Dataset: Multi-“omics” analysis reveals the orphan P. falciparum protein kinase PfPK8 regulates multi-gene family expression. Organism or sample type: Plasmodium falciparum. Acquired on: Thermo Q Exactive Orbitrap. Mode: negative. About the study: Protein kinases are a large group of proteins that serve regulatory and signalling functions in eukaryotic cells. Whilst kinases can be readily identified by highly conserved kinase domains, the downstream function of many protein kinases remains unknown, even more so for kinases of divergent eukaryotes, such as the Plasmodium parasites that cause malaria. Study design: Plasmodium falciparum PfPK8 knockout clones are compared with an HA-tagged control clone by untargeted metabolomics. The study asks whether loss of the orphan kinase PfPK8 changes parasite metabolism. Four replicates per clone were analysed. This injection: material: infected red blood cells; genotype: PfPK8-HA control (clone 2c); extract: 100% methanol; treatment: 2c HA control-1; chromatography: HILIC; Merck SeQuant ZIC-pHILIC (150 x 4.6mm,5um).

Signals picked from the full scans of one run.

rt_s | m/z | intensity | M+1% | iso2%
1158 | 112.979 | 1.1e5 | - | -
1159 | 89.024 | 2.5e5 | - | -
1164 | 112.977 | 2.2e5 | - | -
1165 | 112.979 | 1.4e5 | - | -
1166 | 112.999 | 6.6e4 | - | -
1167 | 713.474 | 9.8e4 | - | -
1167 | 158.935 | 9.5e4 | - | -
1170 | 320.063 | 1.9e5 | 12 | -
1170 | 489.304 | 1.2e5 | - | -
1170 | 488.309 | 8.9e4 | - | -
1172 | 491.127 | 5.5e4 | 14 | -
1174 | 180.952 | 7.9e4 | - | -
1174 | 369.251 | 7.8e4 | 23 | -
1175 | 144.976 | 1.4e5 | - | -
1175 | 213.161 | 1.2e5 | - | -
1175 | 112.979 | 1.2e5 | - | -
1175 | 98.967 | 6.9e4 | - | -
1175 | 679.504 | 5.7e4 | - | -
1178 | 144.067 | 1.1e5 | - | -
1178 | 370.235 | 9.9e4 | 18 | -
1179 | 143.083 | 1.5e5 | 10 | -
1180 | 166.054 | 3.1e5 | - | -
1180 | 399.250 | 1.2e5 | - | -
1181 | 169.098 | 7.8e4 | - | -
1185 | 100.986 | 3.2e5 | - | -
1185 | 241.156 | 1.5e5 | 15 | -
1186 | 112.977 | 2.3e5 | - | -
1186 | 161.046 | 5.2e4 | - | -
1187 | 487.306 | 3.5e5 | - | -
1187 | 112.997 | 1.5e5 | - | -
1190 | 741.500 | 9.5e4 | - | -
1190 | 294.180 | 5.2e4 | - | -
1193 | 160.950 | 8.0e4 | - | -
1193 | 193.072 | 5.5e4 | - | -
1198 | 281.108 | 3.0e5 | - | -
1198 | 112.994 | 2.0e5 | - | -
1200 | 100.986 | 2.9e5 | - | -
1200 | 263.097 | 2.0e5 | - | -
1201 | 103.015 | 7.1e4 | - | -
1201 | 98.967 | 6.1e4 | - | -
1203 | 89.024 | 2.5e5 | - | -
1204 | 740.499 | 2.7e5 | - | -
1205 | 100.986 | 2.7e5 | - | -
1205 | 112.977 | 2.3e5 | - | -
1205 | 188.940 | 7.3e4 | - | -
1205 | 98.967 | 5.6e4 | - | -
1207 | 303.091 | 7.6e4 | - | -
1210 | 116.960 | 1.4e5 | - | -
1211 | 473.312 | 5.7e4 | - | -
1214 | 204.913 | 6.9e4 | - | -
1215 | 89.024 | 2.3e5 | - | -
1215 | 242.140 | 5.7e4 | - | -
1216 | 100.986 | 2.8e5 | - | -
1216 | 98.967 | 5.9e4 | - | -
1217 | 112.998 | 1.0e5 | - | -
1220 | 112.978 | 2.6e5 | - | -
1220 | 112.996 | 1.4e5 | - | -
1223 | 122.968 | 1.2e5 | - | -
1225 | 113.989 | 2.2e5 | - | -
1226 | 98.967 | 5.7e4 | - | -
1227 | 112.979 | 1.6e5 | - | -
1227 | 184.968 | 7.6e4 | - | -
1231 | 112.994 | 2.2e5 | - | -
1231 | 112.975 | 1.2e5 | - | -
1233 | 98.967 | 5.4e4 | - | -
1235 | 112.992 | 1.6e5 | - | -
1238 | 98.967 | 5.5e4 | - | -
1239 | 196.976 | 8.1e4 | - | -
1244 | 94.980 | 1.5e5 | - | -
1247 | 89.024 | 2.5e5 | - | -
1253 | 112.977 | 2.3e5 | - | -
1253 | 112.997 | 1.6e5 | - | -
1253 | 98.967 | 5.1e4 | - | -
1254 | 89.024 | 2.4e5 | - | -
1255 | 100.986 | 2.6e5 | - | -
1259 | 112.997 | 9.2e4 | - | -
1261 | 100.986 | 2.6e5 | - | -
1261 | 112.992 | 1.5e5 | - | -
1261 | 94.980 | 1.3e5 | - | -
1261 | 329.135 | 5.7e4 | - | -
1262 | 427.107 | 6.4e4 | - | -
1262 | 112.938 | 5.3e4 | - | -
1263 | 98.967 | 6.0e4 | - | -
1264 | 308.155 | 1.5e5 | - | -
1266 | 239.102 | 1.1e5 | 11 | -
1267 | 417.236 | 5.1e4 | - | -
1268 | 405.127 | 9.9e4 | 16 | -
1271 | 89.024 | 2.6e5 | - | -
1275 | 112.977 | 2.0e5 | - | -
1275 | 201.136 | 1.3e5 | 9 | -
1276 | 238.891 | 2.4e5 | - | -
1279 | 112.994 | 2.1e5 | - | -
1283 | 100.986 | 2.4e5 | - | -
1284 | 112.977 | 2.2e5 | - | -
1284 | 90.971 | 1.4e5 | - | -
1287 | 249.146 | 3.2e5 | 13 | -
1289 | 128.072 | 1.1e5 | 9 | -
1289 | 187.145 | 1.1e5 | 11 | -
1290 | 96.960 | 5.2e5 | - | -
1292 | 112.994 | 2.4e5 | - | -
